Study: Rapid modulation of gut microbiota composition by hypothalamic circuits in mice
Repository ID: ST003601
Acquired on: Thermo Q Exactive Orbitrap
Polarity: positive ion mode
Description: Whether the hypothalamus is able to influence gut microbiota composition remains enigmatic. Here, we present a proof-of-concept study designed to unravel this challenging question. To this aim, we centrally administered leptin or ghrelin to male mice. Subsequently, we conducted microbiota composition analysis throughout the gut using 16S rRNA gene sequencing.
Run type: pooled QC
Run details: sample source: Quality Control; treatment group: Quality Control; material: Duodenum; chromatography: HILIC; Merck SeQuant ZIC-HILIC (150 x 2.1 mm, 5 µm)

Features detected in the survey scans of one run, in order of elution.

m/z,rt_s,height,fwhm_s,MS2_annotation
64.5264,811,1.5e6,16,
95.0603,814,7.1e6,42,C5H7N2+
84.0637,814,4.3e6,96,
64.0160,817,3.2e6,35,
105.0423,817,2.6e6,86,C4H6N2Na+
74.0964,817,2.4e6,151,
100.0757,820,1.9e6,25,C5H10NO+
132.0768,820,1.7e6,51,
74.0601,833,4.0e6,26,
137.0457,833,1.8e6,55,
81.0448,836,1.3e7,19,
151.0614,836,2.2e6,45,C6H7N4O+
90.0550,843,7.9e7,23,
132.1019,843,6.9e7,13,
118.0862,843,2.5e7,13,
116.0705,843,1.3e7,22,
139.1190,843,7.7e6,13,
104.0706,843,4.1e6,10,
122.0843,843,3.6e6,22,
124.1000,843,3.0e6,13,
86.0964,843,2.0e6,13,C5H12N+
94.0620,843,1.7e6,13,
72.0808,843,1.6e6,13,
83.0604,846,5.2e7,26,
150.0583,846,4.3e6,64,Methionine; C5H11NO2S [M+H]+
100.0756,856,1.8e6,48,C5H10NO+
114.0662,865,7.0e7,292,C4H8N3O+
83.0603,865,5.0e7,22,
95.0603,875,6.4e6,45,C5H7N2+
184.0733,878,1.7e8,16,C5H15NO4P+
83.0603,878,7.1e7,22,
367.1390,878,2.5e7,16,
206.0551,878,4.3e6,22,
550.2051,878,1.5e6,13,
137.0457,887,1.8e6,29,
81.0448,891,1.7e7,41,
90.0549,891,7.2e6,32,
100.0756,891,1.8e6,32,C5H10NO+
83.0604,894,5.6e7,35,
255.1448,894,3.7e6,13,
203.1501,897,3.3e6,13,C8H19N4O2+
90.0550,916,6.9e6,35,
288.2026,916,2.0e6,32,
81.0448,919,1.6e7,38,
150.0583,919,1.6e6,70,Methionine; C5H11NO2S [M+H]+
83.0604,932,5.1e7,45,
292.2016,932,3.4e6,13,C16H26N3O2+
260.1966,932,2.0e6,16,H-Lys-Leu-OH; C12H25N3O3 [M+H]+
81.0448,935,1.5e7,19,
95.0604,939,5.6e6,42,C5H7N2+
132.1019,948,1.0e7,74,
260.1966,961,1.7e6,13,
81.0448,967,1.3e7,13,
156.0768,971,4.9e7,13,histidine; C6H9N3O2 [M+H]+
165.0879,971,1.7e7,16,
95.0603,971,5.3e6,19,C5H7N2+
178.0586,971,1.8e6,16,
110.0713,971,1.7e6,13,C5H8N3+
83.0604,974,5.6e7,35,
74.0964,974,2.5e6,19,
116.0707,977,1.6e6,26,
175.1190,990,5.0e7,16,Arginine; C6H14N4O2 [M+H]+
185.1271,990,6.8e6,16,
64.0160,996,2.6e6,42,
95.0603,1000,5.1e6,22,C5H7N2+
74.0965,1000,2.6e6,55,
132.1019,1003,5.1e6,74,C6H14NO2+
227.1137,1006,3.0e6,16,C9H15N4O3+
83.0604,1012,4.7e7,45,
147.1128,1016,2.3e7,16,
130.0863,1016,3.9e6,16,C6H12NO2+
155.1269,1016,3.7e6,16,
179.1284,1016,2.3e6,16,
64.0160,1035,2.2e6,26,
84.0637,1038,1.9e6,10,
81.0448,1041,1.2e7,13,C4H5N2+
189.1597,1041,2.3e6,16,Nepsilon;nepsilon;nepsilon-trimethyllysine; C9H20N2O2 [M+H]+
133.0971,1041,2.0e6,20,
81.0448,1048,1.3e7,77,C4H5N2+
95.0604,1048,4.7e6,36,C5H7N2+
90.0549,1048,3.3e6,16,
84.0637,1048,2.1e6,36,
100.0757,1054,2.3e6,148,C5H10NO+
74.0965,1061,2.7e6,16,
90.0550,1061,2.5e6,10,
64.0160,1074,2.2e6,42,
84.0637,1074,2.1e6,45,
151.6255,1083,2.0e6,16,
74.0964,1090,2.9e6,16,
90.0549,1093,5.0e6,38,
189.1345,1093,2.5e6,16,C7H17N4O2+
95.0603,1102,4.4e6,42,C5H7N2+
74.0964,1102,3.1e6,32,
100.0756,1102,2.3e6,64,C5H10NO+
83.0603,1106,4.0e7,26,
132.1018,1109,6.7e6,61,C6H14NO2+
105.0423,1115,2.0e6,16,C4H6N2Na+
90.0549,1118,5.0e6,16,
74.0965,1118,3.0e6,22,
137.0457,1118,1.9e6,293,C5H5N4O+
151.0614,1118,1.8e6,16,C6H7N4O+
90.0913,1122,2.3e6,122,
81.0448,1125,1.1e7,23,
84.0637,1125,1.7e6,13,
74.0964,1144,3.2e6,23,
64.0160,1148,2.0e6,13,
126.1025,1154,1.8e6,20,C6H12N3+
74.0965,1157,3.4e6,10,
90.0913,1157,2.7e6,45,
83.0603,1164,3.9e7,16,
74.0964,1164,3.2e6,13,
64.0160,1167,2.3e6,23,
74.0965,1170,3.3e6,13,
188.1756,1170,2.6e6,16,C9H22N3O+
81.0448,1180,1.2e7,35,
74.0964,1180,3.7e6,13,
100.0756,1180,2.4e6,113,C5H10NO+
90.0549,1180,1.8e6,42,
144.9821,1180,1.5e6,119,
90.0913,1189,2.8e6,206,C4H12NO+
64.0160,1189,2.1e6,16,
81.0448,1199,1.2e7,13,
74.0964,1199,3.6e6,32,
151.0614,1199,1.8e6,103,C6H7N4O+
112.0869,1202,7.9e6,16,
95.0603,1202,4.6e6,187,C5H7N2+
84.0637,1219,1.8e6,19,
90.0549,1219,1.6e6,19,
74.0965,1225,3.2e6,26,
83.0603,1235,4.4e7,90,
64.0160,1235,2.6e6,90,
105.0423,1235,2.6e6,129,C4H6N2Na+
132.1018,1235,2.2e6,26,
151.0614,1235,1.7e6,13,
81.0448,1238,1.2e7,45,C4H5N2+
167.0127,1238,2.8e6,42,
90.0549,1238,1.7e6,39,
81.0448,1254,1.1e7,16,
74.0965,1254,3.1e6,19,
83.0603,1260,4.1e7,36,
81.0448,1260,1.3e7,26,
74.0964,1260,3.7e6,19,
132.1018,1260,1.9e6,19,
151.0614,1260,1.8e6,19,C6H7N4O+
130.1590,1260,1.5e6,23,
74.0964,1273,3.4e6,13,
105.0423,1280,2.3e6,13,
151.0614,1283,1.9e6,68,C6H7N4O+
81.0448,1286,1.2e7,13,
89.1073,1309,2.3e6,19,C4H12N2 [M+H]+
83.0603,1328,3.8e7,61,
105.0423,1331,2.1e6,55,C4H6N2Na+
84.0637,1331,2.0e6,19,
74.0964,1338,3.6e6,81,
74.0964,1344,2.8e6,19,
84.0637,1344,1.9e6,16,
144.9821,1348,1.5e6,13,
81.0448,1354,1.2e7,81,C4H5N2+
95.0603,1354,4.3e6,58,C5H7N2+
64.0160,1357,2.2e6,32,
105.0423,1380,2.3e6,45,
83.0603,1383,4.2e7,26,
95.0603,1383,4.2e6,35,C5H7N2+
74.0964,1386,3.6e6,48,
74.0965,1396,3.4e6,13,
83.0603,1399,4.3e7,19,
81.0448,1408,1.3e7,71,C4H5N2+
90.0913,1408,2.7e6,45,
64.0160,1408,2.4e6,55,
84.0637,1408,2.2e6,45,
130.1590,1408,1.5e6,116,
105.0423,1412,2.5e6,87,C4H6N2Na+
83.0603,1428,4.2e7,23,
90.0913,1434,2.6e6,68,
74.0964,1438,3.5e6,29,
151.0614,1438,2.0e6,119,C6H7N4O+
132.1018,1438,1.5e6,55,C6H14NO2+
83.0603,1441,4.1e7,16,
95.0603,1463,4.4e6,58,C5H7N2+
74.0964,1463,3.3e6,32,
74.0964,1489,3.1e6,16,
90.0913,1492,2.4e6,35,
83.0603,1495,4.3e7,58,
81.0448,1511,1.5e7,29,C4H5N2+
74.0964,1511,3.1e6,67,
105.0423,1511,2.3e6,16,
100.0756,1511,2.3e6,257,C5H10NO+
151.0614,1511,2.1e6,38,C6H7N4O+
144.9821,1511,1.7e6,51,
132.1019,1511,1.5e6,141,C6H14NO2+
105.0423,1534,2.5e6,26,
64.0160,1534,2.4e6,109,
95.0604,1543,6.1e6,19,C5H7N2+
74.0965,1543,2.2e6,10,
83.0603,1550,5.0e7,32,
90.0913,1550,2.2e6,45,
74.0964,1550,2.2e6,29,
151.0614,1553,2.2e6,116,C6H7N4O+
83.0603,1559,5.3e7,45,
105.0423,1559,2.5e6,29,
64.0160,1559,2.4e6,19,
64.0160,1566,2.2e6,22,
81.0448,1572,1.7e7,54,C4H5N2+
74.0965,1572,2.0e6,32,
83.0604,1579,3.6e7,16,
81.0448,1585,1.7e7,16,C4H5N2+
81.0448,1591,1.4e7,13,C4H5N2+
64.0160,1591,1.8e6,16,
84.0637,1604,2.9e6,55,
81.0448,1607,1.8e7,19,
83.0603,1627,5.7e7,39,
64.0160,1633,2.1e6,26,
81.0448,1656,1.8e7,13,
84.0636,1656,3.8e6,10,
64.0160,1656,2.0e6,42,
83.0603,1665,8.5e7,42,
151.0613,1665,2.2e6,13,C6H7N4O+
81.0448,1672,1.9e7,61,C4H5N2+
151.0613,1675,2.3e6,16,C6H7N4O+
132.1018,1675,1.5e6,29,
182.9851,1675,1.5e6,443,
84.0636,1678,3.9e6,13,
64.0160,1682,1.6e6,13,
83.0603,1685,9.8e7,32,
95.0603,1685,8.4e6,161,C5H7N2+
84.0636,1694,3.8e6,16,
151.0614,1701,2.3e6,128,C6H7N4O+
105.0423,1701,1.8e6,55,
64.0160,1707,1.5e6,35,
83.0603,1717,9.5e7,32,
114.0662,1717,4.9e6,51,C4H8N3O+
132.1018,1717,1.5e6,29,
84.0636,1730,5.0e6,29,
84.0807,1730,2.6e6,26,C5H10N+
132.1018,1733,1.6e6,29,
95.0603,1739,7.3e6,26,C5H7N2+
83.0603,1742,1.1e8,35,
84.0806,1746,2.7e6,10,
105.0423,1746,1.6e6,16,
114.0661,1755,4.4e6,29,C4H8N3O+
84.0807,1758,2.7e6,32,C5H10N+
130.0862,1765,2.0e6,122,C6H12NO2+
83.0603,1768,1.0e8,19,
84.0637,1778,4.2e6,19,
130.0862,1778,2.1e6,13,
132.1018,1784,1.5e6,32,
83.0603,1797,7.1e7,42,
81.0448,1797,1.7e7,39,C4H5N2+
130.0862,1806,2.4e6,35,C6H12NO2+
132.1018,1826,1.6e6,29,
130.0862,1829,2.5e6,39,C6H12NO2+
151.0614,1829,1.5e6,42,C6H7N4O+
81.0448,1832,1.6e7,32,C4H5N2+
132.1018,1835,1.6e6,39,
84.0636,1839,3.1e6,32,
83.0603,1855,5.5e7,71,
83.0604,1861,5.2e7,16,
130.0862,1864,2.3e6,13,C6H12NO2+
130.0862,1877,2.3e6,13,C6H12NO2+
81.0448,1881,1.5e7,29,
83.0603,1919,5.2e7,29,
81.0448,1926,1.5e7,26,
114.0662,1926,3.8e6,61,
130.0862,1926,2.4e6,55,C6H12NO2+
83.0604,1948,4.8e7,13,
144.9821,1958,3.0e6,145,
